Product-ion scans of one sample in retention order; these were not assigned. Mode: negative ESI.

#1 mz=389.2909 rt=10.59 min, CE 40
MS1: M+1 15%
59.0127 : 999, 76.3471 : 209, 86.7550 : 214, 106.9728 : 239, 264.5175 : 206,
301.7933 : 470

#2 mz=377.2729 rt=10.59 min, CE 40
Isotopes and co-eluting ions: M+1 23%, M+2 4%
53.9294 : 699, 86.0229 : 745, 301.7719 : 999, 301.8060 : 975

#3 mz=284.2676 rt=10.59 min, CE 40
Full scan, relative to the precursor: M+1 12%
61.9872 : 77, 70.5561 : 50, 70.7809 : 52, 84.7590 : 47, 102.2065 : 49,
131.4023 : 49, 135.8619 : 55, 215.6683 : 50, 284.2678 : 999

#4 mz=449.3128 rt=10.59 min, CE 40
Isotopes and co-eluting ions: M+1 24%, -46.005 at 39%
55.9417 : 270, 59.9907 : 272, 172.8121 : 296, 301.8071 : 999

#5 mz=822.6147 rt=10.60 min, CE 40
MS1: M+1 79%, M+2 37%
61.9870 : 999, 101.9365 : 59, 238.8370 : 67, 301.8042 : 121, 388.0963 : 70,
588.9756 : 95, 601.5560 : 63, 694.4586 : 67

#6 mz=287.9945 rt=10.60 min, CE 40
59.0125 : 999, 158.9379 : 66, 203.9736 : 63, 227.9734 : 79

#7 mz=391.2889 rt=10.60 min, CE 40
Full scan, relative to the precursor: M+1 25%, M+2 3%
59.0125 : 999

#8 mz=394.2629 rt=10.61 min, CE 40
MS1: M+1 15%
59.0127 : 254, 61.9871 : 999, 122.9155 : 123, 158.9436 : 120, 301.7757 : 194,
301.8094 : 143, 312.1740 : 143

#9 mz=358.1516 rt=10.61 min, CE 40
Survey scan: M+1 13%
59.0125 : 999, 60.9493 : 229, 78.9294 : 191, 119.1017 : 200, 120.1209 : 226,
184.0434 : 523, 190.8814 : 188, 191.1776 : 222, 232.1304 : 213, 270.1424 : 181,
278.2818 : 194, 298.1302 : 395, 301.8028 : 303, 308.8114 : 232

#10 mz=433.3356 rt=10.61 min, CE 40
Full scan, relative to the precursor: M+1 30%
59.0127 : 999, 259.9915 : 146, 301.7751 : 211, 301.8103 : 180

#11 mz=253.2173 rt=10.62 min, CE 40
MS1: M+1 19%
66.0195 : 12, 253.2173 : 999

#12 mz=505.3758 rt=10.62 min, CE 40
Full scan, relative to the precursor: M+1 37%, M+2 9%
59.0125 : 999, 127.0050 : 40, 301.7803 : 46, 445.3545 : 92

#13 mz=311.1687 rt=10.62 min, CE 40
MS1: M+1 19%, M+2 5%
183.0112 : 388, 184.0184 : 34, 216.0083 : 18, 301.8025 : 23, 311.1685 : 999

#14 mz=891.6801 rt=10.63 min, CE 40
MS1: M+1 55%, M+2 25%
81.0563 : 692, 136.8322 : 761, 146.1406 : 686, 301.8026 : 999, 577.9964 : 721,
741.6138 : 940, 828.6569 : 745

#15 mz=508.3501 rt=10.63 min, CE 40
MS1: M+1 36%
61.9871 : 999, 120.0924 : 149, 139.9458 : 190, 214.8913 : 178, 257.8938 : 171,
301.7944 : 324, 303.8550 : 181, 495.3487 : 205

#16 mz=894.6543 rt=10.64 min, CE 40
98.0690 : 476, 120.8990 : 475, 301.7943 : 999, 359.8483 : 454, 553.7433 : 655

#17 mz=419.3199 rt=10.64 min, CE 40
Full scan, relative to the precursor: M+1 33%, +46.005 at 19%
57.9027 : 214, 59.0127 : 890, 92.0263 : 192, 161.9346 : 231, 234.7849 : 225,
301.7902 : 999

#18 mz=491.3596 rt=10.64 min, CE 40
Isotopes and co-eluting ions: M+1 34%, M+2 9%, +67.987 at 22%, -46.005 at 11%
61.9873 : 931, 62.9084 : 636, 119.8710 : 704, 301.8097 : 999, 314.1258 : 814,
323.9460 : 698, 446.7306 : 848

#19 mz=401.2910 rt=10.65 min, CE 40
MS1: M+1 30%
61.9874 : 999, 133.0125 : 787, 179.1847 : 738, 309.0087 : 710

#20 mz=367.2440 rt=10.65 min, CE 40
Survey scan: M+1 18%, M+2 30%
82.8925 : 815, 194.8158 : 702, 236.0417 : 751, 301.7825 : 999, 325.8134 : 731

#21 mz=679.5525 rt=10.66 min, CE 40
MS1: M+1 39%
59.0124 : 999, 59.6080 : 177, 77.1824 : 176, 139.3937 : 168, 279.5220 : 188,
301.7926 : 333

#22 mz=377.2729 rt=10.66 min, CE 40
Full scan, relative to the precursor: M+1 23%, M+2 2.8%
50.1828 : 830, 51.3819 : 889, 62.3933 : 838, 68.2648 : 847, 70.2043 : 754,
77.6371 : 795, 93.0681 : 999, 110.4270 : 883, 139.2601 : 955, 200.3970 : 846,
216.7032 : 931, 301.7792 : 921

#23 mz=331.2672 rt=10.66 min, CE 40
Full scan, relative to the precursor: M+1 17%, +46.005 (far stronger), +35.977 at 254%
57.9100 : 80, 172.0808 : 69, 199.8316 : 64, 205.0878 : 70, 295.2466 : 72,
301.7986 : 129, 313.2566 : 175, 331.2672 : 999

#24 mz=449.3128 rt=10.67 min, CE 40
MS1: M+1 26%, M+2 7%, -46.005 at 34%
51.0761 : 589, 61.9870 : 644, 75.9180 : 507, 111.1095 : 560, 161.0495 : 639,
180.8331 : 515, 238.2518 : 555, 251.2460 : 527, 301.7767 : 999, 301.8100 : 658

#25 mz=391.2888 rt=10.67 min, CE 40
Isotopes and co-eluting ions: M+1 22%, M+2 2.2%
59.0125 : 999

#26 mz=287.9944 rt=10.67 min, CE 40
59.0125 : 999, 127.1534 : 50, 203.9731 : 63, 227.9721 : 57

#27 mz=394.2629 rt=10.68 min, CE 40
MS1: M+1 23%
59.0127 : 264, 61.9870 : 999, 81.1149 : 104, 155.9358 : 114, 301.8030 : 163,
309.1766 : 123, 326.1875 : 128, 350.7086 : 136

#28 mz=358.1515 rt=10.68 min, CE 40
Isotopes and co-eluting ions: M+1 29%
59.0125 : 999, 60.9740 : 202, 128.9331 : 214, 184.0429 : 464, 238.0316 : 187,
244.0843 : 180, 301.7797 : 853, 325.2720 : 201, 326.8192 : 201

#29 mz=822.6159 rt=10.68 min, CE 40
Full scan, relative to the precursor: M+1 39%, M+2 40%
61.9871 : 999, 112.0312 : 62, 202.7887 : 76, 301.8010 : 121, 402.0759 : 81

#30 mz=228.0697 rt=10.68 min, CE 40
92.0496 : 182, 93.0336 : 92, 141.0010 : 361, 156.0114 : 999, 228.0692 : 979

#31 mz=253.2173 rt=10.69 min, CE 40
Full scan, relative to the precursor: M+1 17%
51.0068 : 13, 253.2170 : 999

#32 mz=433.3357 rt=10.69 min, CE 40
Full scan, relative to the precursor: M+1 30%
59.0125 : 999, 61.9873 : 190, 81.0364 : 111, 148.9232 : 105, 235.8694 : 123,
301.7856 : 233, 400.3156 : 121

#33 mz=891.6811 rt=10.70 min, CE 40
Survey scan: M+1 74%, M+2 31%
91.9025 : 376, 258.8803 : 369, 301.8037 : 638, 401.8848 : 370, 699.5594 : 999,
726.4016 : 425, 741.6033 : 725, 776.7126 : 430, 831.6528 : 752

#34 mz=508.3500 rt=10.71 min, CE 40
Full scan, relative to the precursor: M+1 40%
59.0126 : 319, 61.9871 : 999, 203.1400 : 255, 301.7856 : 381, 320.7242 : 236,
453.2144 : 309, 487.9472 : 250

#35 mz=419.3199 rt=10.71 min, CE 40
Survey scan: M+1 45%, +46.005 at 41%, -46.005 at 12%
59.0127 : 999, 61.9868 : 330, 66.9463 : 287, 83.1123 : 260, 123.0617 : 292,
124.9397 : 297, 301.8076 : 761, 303.1795 : 321, 305.0991 : 314, 334.3623 : 298

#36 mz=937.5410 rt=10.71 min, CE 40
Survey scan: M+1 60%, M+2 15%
72.2258 : 774, 86.7484 : 895, 95.8393 : 905, 142.2633 : 916, 198.6482 : 839,
669.9150 : 999

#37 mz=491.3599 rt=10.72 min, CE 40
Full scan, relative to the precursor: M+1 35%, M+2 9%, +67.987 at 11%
61.9871 : 690, 126.0339 : 679, 155.1956 : 687, 301.7959 : 999, 312.7389 : 673

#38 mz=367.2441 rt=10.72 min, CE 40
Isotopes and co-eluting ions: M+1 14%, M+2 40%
54.0288 : 750, 61.9873 : 878, 141.9114 : 835, 301.7809 : 999

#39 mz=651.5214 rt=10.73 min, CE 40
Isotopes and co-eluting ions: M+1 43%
59.0126 : 999, 76.3257 : 184, 301.7953 : 367, 603.1950 : 254

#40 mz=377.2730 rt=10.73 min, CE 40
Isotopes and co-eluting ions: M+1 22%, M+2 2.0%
61.9872 : 807, 74.9453 : 450, 89.8984 : 635, 104.0580 : 423, 118.0739 : 460,
157.1432 : 431, 301.7885 : 999

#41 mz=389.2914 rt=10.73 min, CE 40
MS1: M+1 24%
59.0126 : 674, 61.9870 : 250, 80.8936 : 163, 156.8051 : 185, 171.9989 : 172,
301.7918 : 999

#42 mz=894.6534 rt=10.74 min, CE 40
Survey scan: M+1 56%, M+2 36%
97.0243 : 553, 249.1983 : 571, 301.7880 : 999, 543.5055 : 761, 867.7944 : 775

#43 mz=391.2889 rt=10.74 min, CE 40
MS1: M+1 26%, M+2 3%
59.0125 : 999

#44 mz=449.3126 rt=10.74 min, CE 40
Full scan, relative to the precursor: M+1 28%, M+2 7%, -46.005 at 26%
67.1194 : 724, 190.1288 : 836, 218.1221 : 999, 223.6551 : 699, 301.8041 : 869

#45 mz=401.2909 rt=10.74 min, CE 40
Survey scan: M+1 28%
59.0128 : 783, 68.0213 : 825, 185.1131 : 689, 259.7122 : 746, 296.9978 : 718,
301.8029 : 999, 367.0942 : 829

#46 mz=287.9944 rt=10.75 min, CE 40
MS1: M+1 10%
59.0126 : 999, 61.9872 : 73, 77.0573 : 44, 161.9255 : 48, 203.9720 : 64,
272.1696 : 44

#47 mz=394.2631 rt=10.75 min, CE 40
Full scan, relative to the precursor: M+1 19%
53.0231 : 118, 59.0126 : 215, 61.9871 : 999, 66.0812 : 104, 89.9346 : 146,
128.9997 : 122, 137.8734 : 124, 210.0456 : 119, 301.7918 : 290, 309.1731 : 144,
312.1733 : 128

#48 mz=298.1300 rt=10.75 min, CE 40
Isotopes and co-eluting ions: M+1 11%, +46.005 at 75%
60.9739 : 455, 131.8613 : 82, 149.1766 : 87, 155.1977 : 85, 166.0320 : 117,
184.0144 : 98, 184.0427 : 999, 221.1326 : 95

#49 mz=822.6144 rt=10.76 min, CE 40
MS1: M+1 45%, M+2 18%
61.9871 : 999, 223.8176 : 88, 232.7923 : 85, 301.8063 : 142, 379.9130 : 65,
439.9300 : 90, 545.7288 : 87

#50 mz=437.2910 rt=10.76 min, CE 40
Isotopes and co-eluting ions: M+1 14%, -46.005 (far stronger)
59.0126 : 999, 61.9871 : 513, 115.0452 : 395, 123.9242 : 437, 129.1192 : 326,
138.0187 : 370, 301.8051 : 509

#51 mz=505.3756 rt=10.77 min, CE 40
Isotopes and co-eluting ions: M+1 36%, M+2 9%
59.0125 : 999, 301.7751 : 61, 301.8141 : 60

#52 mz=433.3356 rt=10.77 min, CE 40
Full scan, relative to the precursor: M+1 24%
59.0126 : 999, 163.9196 : 107, 179.1536 : 97, 301.7696 : 194, 301.8086 : 233

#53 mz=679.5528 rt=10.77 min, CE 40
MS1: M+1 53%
59.0127 : 999, 111.0401 : 201, 176.8120 : 203, 236.7555 : 193, 264.1170 : 180,
301.7840 : 439, 395.4173 : 213, 638.9951 : 222

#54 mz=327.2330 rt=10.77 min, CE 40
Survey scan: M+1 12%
176.9533 : 591, 184.1247 : 602, 185.0076 : 791, 224.2755 : 639, 301.7781 : 999,
301.8126 : 705

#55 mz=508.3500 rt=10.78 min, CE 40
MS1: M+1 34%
59.0126 : 210, 61.9871 : 999, 69.4317 : 125, 162.8865 : 133, 168.2477 : 129,
175.3390 : 159, 425.5898 : 183

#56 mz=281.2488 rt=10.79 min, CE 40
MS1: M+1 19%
68.9946 : 5, 281.2486 : 999

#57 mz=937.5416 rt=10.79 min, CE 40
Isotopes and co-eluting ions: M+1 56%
94.4308 : 734, 122.0470 : 553, 138.2754 : 602, 216.3612 : 674, 233.6230 : 588,
301.7736 : 778, 301.8054 : 999

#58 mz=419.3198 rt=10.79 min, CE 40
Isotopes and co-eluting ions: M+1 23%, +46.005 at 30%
59.0127 : 999, 153.9331 : 273, 301.7817 : 532, 355.7679 : 324

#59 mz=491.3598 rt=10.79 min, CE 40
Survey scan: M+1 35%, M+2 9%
59.9068 : 645, 75.0347 : 639, 86.0172 : 681, 301.7774 : 999, 454.9119 : 721

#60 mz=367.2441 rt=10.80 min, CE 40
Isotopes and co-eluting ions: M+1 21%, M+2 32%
78.9991 : 642, 96.0510 : 590, 107.0242 : 602, 111.0259 : 665, 172.0420 : 628,
217.0002 : 675, 217.2034 : 631, 301.8000 : 999

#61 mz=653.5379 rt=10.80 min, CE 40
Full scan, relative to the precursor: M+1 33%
59.0125 : 999, 60.8866 : 228, 101.0179 : 201, 123.1325 : 177, 232.7452 : 264,
358.8974 : 215, 544.0111 : 219, 621.8845 : 255

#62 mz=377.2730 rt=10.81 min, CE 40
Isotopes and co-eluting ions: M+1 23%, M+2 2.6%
67.0306 : 230, 74.1434 : 235, 87.5551 : 204, 123.3319 : 197, 301.7806 : 999

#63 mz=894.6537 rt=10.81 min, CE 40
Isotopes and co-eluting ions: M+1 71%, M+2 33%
63.4810 : 677, 64.6633 : 600, 69.1463 : 550, 111.2780 : 587, 169.4541 : 639,
183.7663 : 693, 301.8079 : 999, 581.8790 : 726

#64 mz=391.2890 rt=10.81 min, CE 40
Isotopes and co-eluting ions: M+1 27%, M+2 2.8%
59.0125 : 999

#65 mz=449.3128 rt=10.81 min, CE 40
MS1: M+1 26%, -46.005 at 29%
53.4319 : 581, 66.1560 : 647, 80.8631 : 578, 90.6044 : 639, 92.1922 : 590,
133.8426 : 836, 166.8836 : 597, 301.7861 : 999

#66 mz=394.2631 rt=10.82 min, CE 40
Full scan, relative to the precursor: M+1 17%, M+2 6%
59.0126 : 275, 61.9871 : 999, 79.1048 : 93, 301.7949 : 215, 312.1738 : 194

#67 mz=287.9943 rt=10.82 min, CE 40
59.0125 : 999, 158.9380 : 79, 203.9727 : 82, 227.9734 : 72

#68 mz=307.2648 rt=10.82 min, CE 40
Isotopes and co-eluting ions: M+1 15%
96.9590 : 131, 138.0246 : 103, 307.2635 : 999

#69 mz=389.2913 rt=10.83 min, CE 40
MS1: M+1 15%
59.0124 : 999, 158.8408 : 207, 301.7845 : 223, 318.7537 : 221

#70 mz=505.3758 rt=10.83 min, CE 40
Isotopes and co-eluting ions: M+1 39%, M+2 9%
59.0125 : 999, 301.7869 : 123, 445.3557 : 121

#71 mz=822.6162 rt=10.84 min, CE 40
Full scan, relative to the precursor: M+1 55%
61.9870 : 999, 119.0652 : 80, 249.0596 : 82, 259.9637 : 69, 278.9719 : 82,
301.7917 : 341, 373.7793 : 84, 375.3001 : 90, 519.3358 : 74, 625.0230 : 85,
791.8858 : 88

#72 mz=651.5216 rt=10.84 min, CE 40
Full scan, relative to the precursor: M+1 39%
59.0127 : 999, 88.9843 : 295, 185.5923 : 301, 186.5843 : 320, 276.5617 : 342,
301.7919 : 579

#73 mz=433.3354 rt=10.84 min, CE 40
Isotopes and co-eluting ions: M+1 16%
59.0126 : 999, 141.8368 : 121, 208.0026 : 127, 297.7695 : 129, 301.7761 : 393

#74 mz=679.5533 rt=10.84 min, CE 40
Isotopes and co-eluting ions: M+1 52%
59.0126 : 999, 83.0877 : 239, 301.7806 : 365, 578.1264 : 299

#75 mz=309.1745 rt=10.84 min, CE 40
61.9870 : 111, 96.9589 : 678, 97.0985 : 104, 243.7791 : 100, 301.7798 : 108,
309.1748 : 999

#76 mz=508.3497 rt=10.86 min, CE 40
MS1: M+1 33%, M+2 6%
54.7173 : 141, 57.8028 : 165, 61.9871 : 999, 121.2639 : 150, 153.5878 : 163,
179.4090 : 151, 192.5850 : 147, 301.7874 : 196, 361.6078 : 181, 362.9097 : 144

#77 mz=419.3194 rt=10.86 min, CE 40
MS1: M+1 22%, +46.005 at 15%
59.0127 : 999, 61.0903 : 262, 78.0684 : 225, 87.1214 : 217, 268.0284 : 277,
301.7709 : 784, 301.8127 : 563

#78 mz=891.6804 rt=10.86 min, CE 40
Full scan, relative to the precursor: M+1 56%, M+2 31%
116.0004 : 422, 301.7795 : 662, 301.8160 : 474, 337.7390 : 401, 514.2808 : 451,
699.5609 : 999, 741.6083 : 681

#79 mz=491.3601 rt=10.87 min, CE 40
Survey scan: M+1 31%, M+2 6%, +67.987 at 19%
190.9576 : 545, 263.9835 : 570, 301.7930 : 999, 302.1438 : 544, 349.7931 : 524,
400.1293 : 584

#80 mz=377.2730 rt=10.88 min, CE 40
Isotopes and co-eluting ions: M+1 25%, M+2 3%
61.9873 : 679, 109.1196 : 470, 141.9303 : 490, 216.8401 : 450, 267.2110 : 396,
301.7910 : 999, 327.1424 : 410

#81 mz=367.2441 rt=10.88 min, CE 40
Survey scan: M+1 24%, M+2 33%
56.0124 : 867, 139.9910 : 831, 349.3631 : 999

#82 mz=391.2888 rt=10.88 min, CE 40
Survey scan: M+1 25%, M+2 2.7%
59.0125 : 999

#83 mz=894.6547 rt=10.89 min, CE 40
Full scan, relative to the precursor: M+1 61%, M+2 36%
63.2012 : 749, 90.6601 : 697, 110.6252 : 796, 136.4622 : 741, 193.4107 : 746,
259.9601 : 754, 301.7967 : 999, 643.4529 : 824

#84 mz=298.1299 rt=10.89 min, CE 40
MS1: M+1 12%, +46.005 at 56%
55.9947 : 79, 60.9739 : 375, 77.9345 : 81, 164.0167 : 105, 166.0325 : 161,
183.0114 : 91, 184.0428 : 999

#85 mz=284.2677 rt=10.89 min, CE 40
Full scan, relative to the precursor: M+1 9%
61.9872 : 61, 105.9827 : 50, 225.2106 : 45, 284.2675 : 999

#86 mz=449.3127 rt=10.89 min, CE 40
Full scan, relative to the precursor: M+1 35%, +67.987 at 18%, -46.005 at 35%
50.0315 : 699, 61.9875 : 770, 77.9621 : 685, 113.1219 : 727, 301.7938 : 906,
344.2305 : 999

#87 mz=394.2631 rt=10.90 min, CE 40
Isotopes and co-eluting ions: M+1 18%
59.0126 : 207, 61.9870 : 999, 301.7874 : 764, 312.1723 : 175

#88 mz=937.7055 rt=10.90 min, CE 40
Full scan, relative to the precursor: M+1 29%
177.8309 : 591, 189.1714 : 592, 301.7858 : 999, 554.1398 : 639, 657.7021 : 693

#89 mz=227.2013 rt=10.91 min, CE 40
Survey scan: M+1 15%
80.0619 : 83, 97.9398 : 88, 116.8921 : 74, 227.2013 : 999

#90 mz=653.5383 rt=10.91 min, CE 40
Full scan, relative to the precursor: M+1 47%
59.0125 : 999, 70.6453 : 157, 105.4004 : 168, 141.7332 : 158, 150.3810 : 193,
200.1038 : 175, 240.6120 : 185, 301.7894 : 522

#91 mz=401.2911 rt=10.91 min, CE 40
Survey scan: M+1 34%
56.2815 : 434, 63.1004 : 512, 72.4992 : 404, 98.1322 : 552, 149.4218 : 501,
301.7981 : 999, 397.6718 : 473

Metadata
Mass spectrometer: Thermo Q Exactive HF hybrid Orbitrap
Run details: run type: blank
Dataset: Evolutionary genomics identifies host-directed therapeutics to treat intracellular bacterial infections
